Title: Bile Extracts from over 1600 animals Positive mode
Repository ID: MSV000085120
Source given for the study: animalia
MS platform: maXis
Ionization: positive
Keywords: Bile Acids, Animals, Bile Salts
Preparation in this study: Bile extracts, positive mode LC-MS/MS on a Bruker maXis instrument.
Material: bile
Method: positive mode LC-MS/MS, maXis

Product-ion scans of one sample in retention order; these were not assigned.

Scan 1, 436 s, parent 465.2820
109.1067	3.9
111.1029	5.0
121.1006	4.1
131.0947	4.6
135.0815	7.1
135.1144	5.7
145.1040	3.8
147.1175	3.6
151.0836	6.5
155.0372	4.2
166.0667	4.1
169.0503	4.9
183.0470	4.9
183.0648	6.8
184.0712	5.6
185.1312	5.6
187.1559	4.1
190.9489	3.6
198.0907	3.8
208.1132	4.9
210.1385	3.6
211.1039	10.7
216.9747	4.2
228.1506	3.5
241.1980	3.5
260.1787	3.5
311.2549	9.6
312.2698	6.4
319.2416	4.0
331.1570	3.9
339.2437	4.2
403.2846	3.7
447.2835	3.6
462.3032	4.0
463.3038	12.3
465.2842	100.0

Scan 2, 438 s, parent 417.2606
115.0736	3.4
124.0766	3.8
126.0319	3.5
131.0816	4.9
133.0549	3.7
133.1040	3.3
134.0551	3.8
139.0445	3.7
150.0456	3.5
163.0978	3.4
171.1048	3.5
176.0865	9.1
177.0812	5.0
178.0804	3.3
183.1213	4.7
194.1691	3.3
200.1430	5.8
213.1673	5.7
237.1451	6.5
262.1126	3.5
265.1392	3.7
265.1782	17.6
299.1393	3.5
300.1937	4.5
305.1708	3.8
310.2495	3.8
323.2081	3.5
349.2101	7.5
360.2503	4.2
397.3132	4.0
414.4014	5.4
415.2492	3.5
415.2794	4.6
415.3205	5.3
415.4134	9.5
417.2627	100.0

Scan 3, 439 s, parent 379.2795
108.0460	10.8
116.0735	9.6
121.1028	4.9
125.0274	4.1
126.0623	5.3
137.1030	4.1
175.1193	5.5
187.1063	5.2
219.1040	4.3
294.2505	6.8
322.2664	5.4
377.2647	100.0
379.2828	48.9

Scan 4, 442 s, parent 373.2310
95.0872	6.1
104.0724	5.1
107.0891	13.9
118.0692	7.4
121.1055	10.1
126.0554	5.6
131.0874	14.7
133.1060	5.7
135.0764	6.9
143.0874	5.5
147.1207	8.4
159.1139	8.5
171.1244	7.5
173.1358	16.1
197.1368	7.2
199.1410	6.1
201.1587	10.1
215.1478	5.0
227.0927	5.5
237.1478	7.3
238.0210	5.0
246.2023	5.0
282.3201	5.8
285.2226	8.4
335.2000	8.4
335.2589	22.9
336.2450	10.8
371.2844	12.6
373.2315	100.0

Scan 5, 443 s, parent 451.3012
107.0882	4.5
109.1031	4.4
121.1060	7.8
126.0234	4.0
126.0851	4.2
128.0762	4.8
129.0612	4.2
133.1002	4.1
136.1210	4.3
138.0395	4.0
139.0868	6.7
140.0768	7.2
147.1233	5.6
167.0876	4.4
170.0903	12.8
177.0520	4.7
183.0676	4.9
183.1089	9.4
186.1037	4.7
202.1485	4.4
203.0926	3.9
239.0930	5.0
297.2095	4.7
299.2539	4.5
351.1883	4.1
377.2712	3.9
448.2883	4.0
448.3691	4.1
449.2407	4.7
449.2890	8.9
451.3031	100.0

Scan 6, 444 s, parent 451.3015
107.0832	8.0
121.1103	5.2
136.1289	4.0
145.0934	5.3
149.1387	7.0
153.0034	3.8
155.0316	8.7
161.1172	5.9
164.0858	4.8
170.0864	7.9
175.0804	4.8
179.0681	3.9
183.0484	3.8
183.1125	3.9
184.0696	11.5
188.9992	4.5
201.1751	4.3
207.1389	5.0
218.0800	5.3
239.1659	6.6
242.0830	5.2
273.2592	4.2
290.1882	3.8
290.2469	4.1
315.2353	4.0
376.2111	4.1
388.2331	4.2
449.2888	11.7
449.3210	12.2
451.3022	100.0

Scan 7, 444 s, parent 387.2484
95.0943	5.3
96.0514	5.4
105.0609	4.8
105.0741	5.5
117.0806	4.0
123.1239	4.1
135.0791	4.3
141.0643	4.3
145.1049	7.7
147.1190	6.6
149.1127	4.8
149.1350	7.3
159.1185	4.1
161.1347	8.6
171.1236	5.9
174.1352	3.9
181.0910	4.2
184.0837	5.4
185.1349	7.0
187.1435	3.9
189.1102	4.4
209.1393	6.6
213.0932	4.4
244.2135	4.1
245.1963	4.1
254.1208	4.0
255.2108	4.0
266.0415	4.1
293.2340	4.0
312.1652	4.0
344.2966	5.9
367.3031	8.2
367.3339	5.3
368.3275	4.8
385.2639	15.0
387.2515	100.0

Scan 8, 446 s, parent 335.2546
98.1128	7.0
105.0779	8.5
117.0704	7.7
133.1100	8.3
149.0642	6.8
153.1229	7.2
169.1050	5.5
171.0865	6.6
183.1181	6.9
189.1219	8.3
262.2295	5.1
333.2257	11.6
335.2532	100.0

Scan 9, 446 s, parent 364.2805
95.0934	9.7
105.0679	7.1
107.0833	5.5
108.0480	100.0
109.0451	8.6
109.1057	8.5
121.0982	9.8
125.1262	6.4
126.0572	36.6
140.0648	5.9
145.1043	11.4
146.0816	5.1
151.0694	5.1
159.1144	11.9
160.9833	5.6
161.1390	5.6
162.0631	5.1
165.1302	5.7
174.1346	6.8
175.1555	9.0
176.1542	5.1
191.1063	8.1
215.0643	5.7
229.2073	5.4
233.1867	6.9
249.1311	11.3
249.1824	55.9
250.1681	7.0
250.1963	6.5
303.2809	6.4
320.2964	7.5
332.2617	6.5
333.2403	7.9
346.2563	7.3
362.2124	6.4
364.2824	32.9

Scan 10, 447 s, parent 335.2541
105.0703	4.5
107.0756	3.5
108.0932	3.6
117.0695	5.6
121.0909	6.8
127.1159	3.3
135.0967	3.7
150.0186	3.3
150.0932	3.3
175.1469	3.4
183.1195	4.0
193.1688	3.7
199.1437	5.4
207.1674	7.9
217.0756	3.4
313.1911	4.0
314.2079	3.2
331.2043	3.3
333.2031	3.8
333.2336	10.4
335.2542	100.0

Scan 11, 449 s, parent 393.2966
95.0849	4.8
96.0527	4.2
98.9891	7.3
109.0600	4.7
123.0485	6.2
133.1025	4.5
135.0880	4.3
136.0788	5.5
149.0766	4.2
157.0977	4.6
161.0862	4.3
165.0502	7.0
185.1304	4.4
187.1442	5.4
189.0099	4.2
193.1116	4.7
207.0627	8.5
207.1019	28.0
208.1077	5.5
250.1529	4.2
260.0938	4.9
277.1812	100.0
278.1291	4.4
278.1792	16.3
327.1608	5.2
328.1659	4.1
330.1819	4.2
330.2921	5.1
336.2880	8.3
343.2143	4.9
372.2194	5.8
391.2812	15.5

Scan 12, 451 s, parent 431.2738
97.1047	5.2
131.0902	5.4
133.0957	5.4
140.0401	4.6
141.0741	5.6
159.0882	4.6
161.1014	4.9
162.0737	4.6
163.1067	5.5
186.1160	4.8
199.1485	6.7
220.1299	5.0
271.1803	4.6
318.1363	4.8
333.1930	9.9
343.2660	7.3
400.3156	4.6
411.4409	4.7
429.2975	7.3
431.2720	100.0

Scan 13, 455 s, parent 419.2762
109.0686	3.9
111.1249	4.4
117.0725	3.7
120.0822	5.7
127.0427	4.8
136.0773	3.5
147.0441	33.8
147.1182	3.8
148.0540	5.6
149.1019	3.1
153.0550	7.3
165.0916	3.9
173.1340	3.0
175.0761	4.9
176.0795	8.5
177.0896	15.8
180.1010	4.0
184.0704	5.6
185.1416	3.4
203.1067	4.9
237.1082	3.3
237.1444	24.0
238.1521	3.9
245.2147	5.2
265.1765	39.6
266.1661	4.6
284.1055	3.1
317.2433	7.1
332.1958	48.8
333.1375	6.4
333.2019	34.3
334.1909	6.1
392.3000	3.4
417.2594	4.1
417.2944	4.7
419.2765	100.0

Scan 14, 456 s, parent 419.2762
127.0421	4.5
134.0336	6.2
135.0843	4.7
147.0427	57.9
147.1168	5.6
148.0491	8.6
153.0489	6.9
165.0539	4.9
176.0831	6.1
177.0883	7.0
259.1622	8.3
265.1721	8.1
332.1987	100.0
333.2025	82.7
334.2035	21.3
417.2957	9.1
419.2744	61.3

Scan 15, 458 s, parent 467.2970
95.0918	2.3
98.0980	2.0
100.0111	2.3
137.1033	2.0
143.0744	2.2
145.1051	1.9
147.0777	2.9
147.1194	3.1
153.0950	1.9
155.0312	9.8
156.0330	1.9
167.0701	3.4
176.0881	2.0
177.0867	2.1
184.1065	2.3
189.1611	2.5
197.0916	1.9
204.1580	2.1
235.1658	1.9
251.1818	2.7
299.1803	2.1
313.2751	4.2
315.2766	2.3
408.2837	2.3
408.3128	2.0
465.2459	3.7
465.3165	12.5
467.2967	100.0

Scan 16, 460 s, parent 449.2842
155.0334	100.0
156.0357	6.8
317.2401	14.5
318.2452	4.6

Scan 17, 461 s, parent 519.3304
105.0719	6.2
139.1543	4.0
184.0766	9.6
206.1191	5.1
209.1179	4.5
223.0977	4.8
225.0724	100.0
226.0673	8.1
227.0627	4.6
227.0894	10.1
253.1071	5.6
255.1200	4.6
516.3649	4.1
517.3157	7.8
519.3260	19.7

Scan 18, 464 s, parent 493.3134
97.0811	2.1
104.1129	2.6
108.0793	1.9
121.1043	1.9
135.1195	2.8
136.1047	1.9
140.0645	3.4
155.0318	4.7
184.0726	4.4
184.1349	2.6
189.0666	1.8
192.0940	1.8
193.1348	1.9
199.0666	2.0
206.0777	1.9
208.1038	1.7
221.1592	1.9
225.1142	2.2
237.1176	2.1
239.1020	2.1
247.0841	1.7
263.1349	2.1
265.2254	1.9
285.1916	1.8
335.2646	1.8
339.2877	5.6
363.1909	1.8
387.3418	1.8
490.3005	2.4
490.3541	2.7
491.2993	7.0
491.3310	13.3
493.3131	100.0

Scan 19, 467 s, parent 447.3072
105.0713	7.4
114.9608	6.5
123.0110	5.6
123.0781	5.9
127.0444	5.6
147.0481	18.8
147.1147	6.9
153.0545	100.0
154.0583	11.9
155.0288	18.6
156.0368	9.2
177.0923	8.7
184.0399	6.3
184.0739	9.7
193.0776	6.8
193.1173	8.9
204.1171	8.3
205.1162	7.5
215.1840	5.6
247.2429	9.2
317.2146	5.5
317.2473	10.4
318.2028	8.8
332.1921	9.0
333.2029	13.1
389.2921	5.6
417.3020	5.6
445.2928	16.0

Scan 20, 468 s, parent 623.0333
204.9706	4.2
247.9332	4.3
269.9431	4.5
287.9483	5.3
289.9411	6.7
290.9277	4.5
291.9358	5.7
311.9433	4.6
329.9492	4.0
331.9527	14.0
333.9492	8.7
336.9467	4.2
351.9551	13.5
353.9581	7.2
373.9680	6.0
393.9188	4.3
393.9692	22.4
395.9751	4.2
411.9671	4.7
413.9736	15.7
414.9581	5.6
415.9690	15.4
455.9825	24.8
457.9802	9.9
475.9931	21.4
477.9876	40.0
478.9628	4.2
478.9953	4.3
493.9957	6.2
540.0079	93.1
541.0086	12.4
558.0140	33.7
559.0264	4.5
620.3784	6.9
621.4067	10.2
623.0317	100.0

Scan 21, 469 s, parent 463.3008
151.1128	4.5
169.0043	5.8
169.0494	100.0
170.0487	4.7
179.0719	4.3
317.2439	11.8
337.2513	4.1
461.3145	7.3
461.3311	7.9
463.3048	12.8

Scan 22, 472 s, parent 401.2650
95.0810	5.2
97.0270	6.1
107.0946	6.6
108.0487	7.8
123.0614	5.2
131.0864	7.2
133.1057	10.1
135.1158	8.4
147.1208	12.0
161.1398	6.9
184.0747	5.8
193.1237	7.7
195.1122	5.1
205.1296	5.5
227.1825	6.4
243.2170	4.9
267.1897	4.9
305.1526	4.9
313.2685	7.3
322.2767	5.5
383.3002	9.7
383.3357	8.3
385.3332	5.0
399.2063	5.8
399.2710	7.6
399.3246	6.2
401.2622	100.0

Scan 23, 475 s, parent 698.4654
126.0239	14.5
146.9835	9.3
159.1163	9.8
171.1157	5.7
184.0726	13.7
187.1101	7.0
199.1451	13.7
208.0637	17.9
209.1341	12.4
213.1614	12.4
227.1431	35.9
227.1823	11.1
229.1557	10.3
243.1747	6.1
248.0965	5.6
293.2245	6.9
319.2396	33.7
320.2482	6.8
337.2510	73.3
338.2528	21.3
352.1583	7.4
354.1737	7.9
368.1957	6.6
445.2174	5.5
462.2087	15.6
462.2666	100.0
463.2582	31.1
464.2726	8.4
514.4585	27.4
515.4556	8.8
638.4393	11.0
639.4406	5.9
695.4101	15.9
696.3752	6.2
696.4586	11.9
698.4695	16.4

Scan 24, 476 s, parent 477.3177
173.1000	4.0
183.0641	100.0
184.0676	10.3
198.1293	6.9
211.0899	7.2
223.0952	4.1
475.3188	4.7

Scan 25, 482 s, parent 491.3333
197.0774	34.4
198.0769	4.0
211.0954	9.2
225.1100	100.0
226.1180	11.1
489.2971	4.5
489.3528	6.6
491.3320	13.2

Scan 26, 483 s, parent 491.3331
197.0397	4.3
197.0804	69.8
198.0790	6.8
225.1113	100.0
226.0989	6.4
227.1119	4.5
235.1015	4.3
317.2411	4.3
489.3137	7.4
491.3319	20.0

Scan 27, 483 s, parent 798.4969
126.0261	8.8
148.0086	11.9
183.1187	10.8
184.0755	68.8
199.1490	12.1
201.1619	8.9
208.0681	16.2
209.1303	8.1
211.1486	9.3
223.1442	7.9
225.1656	7.9
227.1426	25.9
228.1453	9.6
229.1591	8.2
241.1516	9.7
253.1537	14.4
317.2268	12.1
335.2352	100.0
336.2427	26.9
337.2465	21.0
353.2475	34.6
354.2483	9.8
460.2500	49.2
461.2500	9.2
462.2585	26.3
463.2710	15.1
478.2577	36.1
479.2708	10.4
484.2458	15.3
496.2636	11.8
502.2610	11.5
542.2536	57.2
543.2543	15.4
796.4567	12.2
796.5137	10.8
798.4995	24.5

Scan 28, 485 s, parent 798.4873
126.0227	10.8
148.0033	33.3
157.1047	11.6
184.0730	94.9
199.1476	12.9
208.0518	13.7
209.1306	11.8
225.1671	12.2
227.1435	30.1
229.1646	13.5
235.1509	14.6
275.1849	11.7
317.2211	17.3
319.2391	13.9
335.2391	100.0
336.2378	26.7
337.2508	30.7
338.2596	14.5
352.1543	13.5
353.2422	33.8
395.2548	12.2
460.2534	73.6
462.2650	59.3
463.2534	15.8
478.2576	48.0
479.2717	15.1
484.2471	25.4
496.2713	13.7
502.2521	24.0
505.2343	10.8
520.2720	13.6
542.2518	48.5
671.4631	24.6
672.4456	13.7
795.4247	16.5
796.4774	26.1

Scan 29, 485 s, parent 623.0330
137.0641	7.4
204.9772	5.5
287.9498	4.7
289.9460	7.3
292.9274	5.3
309.9468	6.3
329.9641	5.3
331.9522	9.9
332.9380	4.9
347.2196	6.0
351.9518	9.0
353.9503	5.6
354.9424	6.1
373.9609	5.6
391.9735	4.9
393.9713	33.8
411.9851	5.9
413.9798	16.6
415.9709	28.0
455.9315	4.7
455.9865	26.4
457.9720	6.7
475.9925	29.7
477.9901	47.0
478.9775	4.7
540.0020	98.8
540.9921	7.5
541.0226	9.4
558.0159	32.2
559.0159	4.8
619.4332	5.6
620.4166	14.2
621.3361	6.0
621.4014	17.6
621.4550	8.3
623.0292	100.0

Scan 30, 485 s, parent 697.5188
146.9821	23.2
181.0992	8.9
183.1167	9.5
184.0733	18.7
198.0326	7.0
209.1279	8.5
285.1590	6.8
293.2050	10.5
337.2425	11.0
354.2483	6.6
387.1825	9.9
403.2049	11.0
413.2216	12.0
415.2070	15.1
416.2090	9.3
417.1525	6.6
417.2168	9.7
418.2359	8.6
427.2749	32.7
428.2393	6.8
428.2833	8.5
429.2342	8.5
431.2417	7.5
445.2457	6.8
462.2549	8.6
492.4697	6.8
514.4574	100.0
515.4571	31.1
638.4518	54.3
639.4473	12.7
659.4565	10.0
694.3483	6.8
694.4390	11.6
694.4884	30.2
695.3719	22.0
695.4359	37.3

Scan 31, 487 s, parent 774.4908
126.0233	14.1
148.0059	12.8
184.0748	23.9
199.1477	8.9
208.0635	12.5
209.1343	7.5
225.1664	7.4
227.1433	21.2
235.1450	9.9
253.1572	11.5
267.1729	7.2
307.2404	7.6
317.2242	25.2
318.2257	9.3
319.2348	7.2
335.2338	100.0
336.2411	19.1
337.2509	21.0
338.2531	6.8
353.2466	42.0
354.2395	9.0
378.1733	9.3
460.2509	57.4
461.2524	20.6
462.2613	22.1
463.2626	7.8
478.2585	55.7
479.2692	13.5
484.2548	7.6
485.2450	9.0
496.2675	20.8
502.2565	6.9
520.2582	7.1
771.4493	12.7
771.5096	12.5
772.4779	12.8

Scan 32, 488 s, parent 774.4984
126.0252	13.8
148.0045	10.2
184.0751	27.5
199.1488	12.2
208.0640	14.2
209.1400	9.3
213.1690	7.1
227.1424	32.3
229.1599	6.7
235.1426	6.9
253.1575	12.1
279.2238	6.4
317.2278	23.5
318.2295	9.3
319.2394	17.0
333.2226	9.0
335.2330	100.0
336.2379	18.2
337.2515	49.8
338.2567	10.5
352.1569	10.2
353.2438	48.2
354.2416	8.6
378.1755	8.2
460.2522	43.5
461.2476	19.8
462.2633	58.5
463.2724	23.4
478.2632	35.9
479.2551	9.9
480.2678	8.9
484.2475	10.4
496.2571	11.3
771.4868	20.8
772.5071	17.3
774.5043	9.3

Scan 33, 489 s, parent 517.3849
107.0849	2.3
109.1059	6.2
113.0274	2.8
126.0213	5.2
131.0953	2.8
135.1190	2.2
149.1032	3.0
161.0957	3.3
166.1315	2.3
175.1160	2.2
187.1494	2.7
193.0525	2.5
193.0837	3.0
201.1622	2.9
208.0601	6.9
209.1302	3.3
213.1616	5.4
225.1084	29.7
226.1174	6.3
233.0719	2.3
235.0654	2.2
235.0987	6.6
251.1225	3.2
253.1391	8.3
254.1571	2.7
263.1275	3.3
315.2295	3.3
337.2532	4.6
364.2545	2.5
393.1082	2.5
462.2656	6.7
499.3864	3.5
502.2994	2.2
515.3504	7.0
515.4031	3.1
517.3836	100.0

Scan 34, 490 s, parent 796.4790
145.1034	13.1
148.0057	100.0
184.0705	46.2
209.1330	13.7
227.1441	18.4
317.2313	14.1
335.2362	33.2
337.2563	29.5
353.2395	13.3
395.2554	27.4
405.2962	40.0
406.2956	14.1
411.2450	17.4
412.2520	14.7
413.2679	46.4
414.2705	15.3
460.2507	24.6
462.2708	55.3
463.2722	22.3
478.2728	17.9
484.2509	61.5
485.2475	23.1
502.2605	50.3
503.2578	30.0
518.2614	15.8
520.2721	18.8
536.2610	16.3
653.4463	31.2
654.4604	15.5
671.4557	91.1
672.4667	62.8
673.4655	15.9
778.4586	14.7
793.4688	14.6
793.5203	13.5
796.4838	47.7

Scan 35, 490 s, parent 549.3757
95.0911	5.3
102.0463	4.5
107.0534	4.3
107.0941	5.2
133.0971	5.9
136.1004	4.5
137.0540	6.0
179.1313	4.8
211.0785	7.4
225.0722	4.4
231.1158	4.6
246.1574	5.6
247.1149	5.7
249.1415	4.8
253.1336	4.6
255.1079	4.6
259.1343	7.2
263.1254	4.5
267.1244	8.2
268.1117	5.5
269.0587	5.3
275.2006	5.1
277.2115	4.4
283.1574	6.3
290.1796	4.7
293.0992	4.4
293.1835	7.6
319.1875	7.1
339.2947	10.0
341.2981	4.5
485.3392	5.8
532.4029	7.8
546.3755	5.4
547.3259	20.0
547.3791	19.1
549.3749	100.0

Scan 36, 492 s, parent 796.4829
148.0050	83.0
184.0724	34.1
208.0608	15.6
213.1626	8.7
319.2364	7.6
335.2356	15.8
336.2378	8.5
337.2505	26.8
338.2527	10.6
359.2245	15.3
377.2459	12.4
395.2576	42.7
396.2638	10.6
411.2446	8.3
413.2712	9.5
460.2367	20.0
462.2628	48.2
463.2715	17.0
464.2718	10.5
478.2622	12.5
484.2467	77.2
485.2470	10.9
502.2621	70.7
503.2646	25.5
520.2705	20.9
536.2567	8.9
653.4615	22.3
654.4429	10.4
671.4637	100.0
672.4700	36.3
673.4644	9.5
778.4635	14.5
793.4587	13.9
793.5429	12.5
794.5245	9.1
796.4766	31.8

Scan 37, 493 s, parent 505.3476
209.0727	4.8
211.0929	100.0
212.0943	14.2
221.1274	4.4
225.1108	18.1
239.1205	23.7
317.2451	4.4
503.3376	8.9
505.3459	20.3

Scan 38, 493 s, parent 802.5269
148.0061	100.0
149.0093	10.6
150.0021	5.9
184.0735	95.4
208.0611	5.1
319.2385	11.2
337.2542	18.7
359.2388	5.2
360.2391	7.5
377.2432	14.3
395.2531	58.6
396.2582	13.1
413.2629	20.7
414.2556	8.6
462.2505	12.2
463.2672	4.7
471.2312	4.6
484.2460	90.2
485.2525	28.6
486.2435	9.1
502.1803	8.3
502.2563	87.2
503.2602	21.8
504.2455	8.4
520.1784	6.7
520.2702	55.9
521.2712	18.0
522.2685	7.1
536.2555	4.7
538.2655	5.2
677.5227	17.2
678.5176	6.1
769.4836	5.8
798.4974	5.1
799.5240	5.2
800.5314	14.2

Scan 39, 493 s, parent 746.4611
148.0043	74.5
184.0724	61.7
227.1434	7.8
295.1932	7.2
319.2455	9.7
333.2072	10.7
337.2601	15.0
393.2423	24.7
411.1989	8.8
411.2477	44.8
412.2484	10.4
413.2368	6.9
417.2268	7.0
429.3025	8.7
461.2343	10.7
462.2614	10.6
465.1986	7.1
484.2415	16.2
500.2492	12.3
502.2370	9.0
502.2613	9.3
518.2550	16.0
536.2673	31.3
537.2715	9.4
603.4467	14.8
621.4482	100.0
622.3647	8.7
622.4421	31.5
623.4407	16.4
711.4460	8.1
711.5109	11.2
742.4484	8.3
742.4907	15.8
743.4745	39.8
744.4940	29.4
746.4567	58.8

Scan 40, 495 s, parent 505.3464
181.0821	4.1
211.0936	100.0
212.0981	8.6
213.1092	4.6
225.1051	5.6
239.1251	13.6
503.3473	5.6
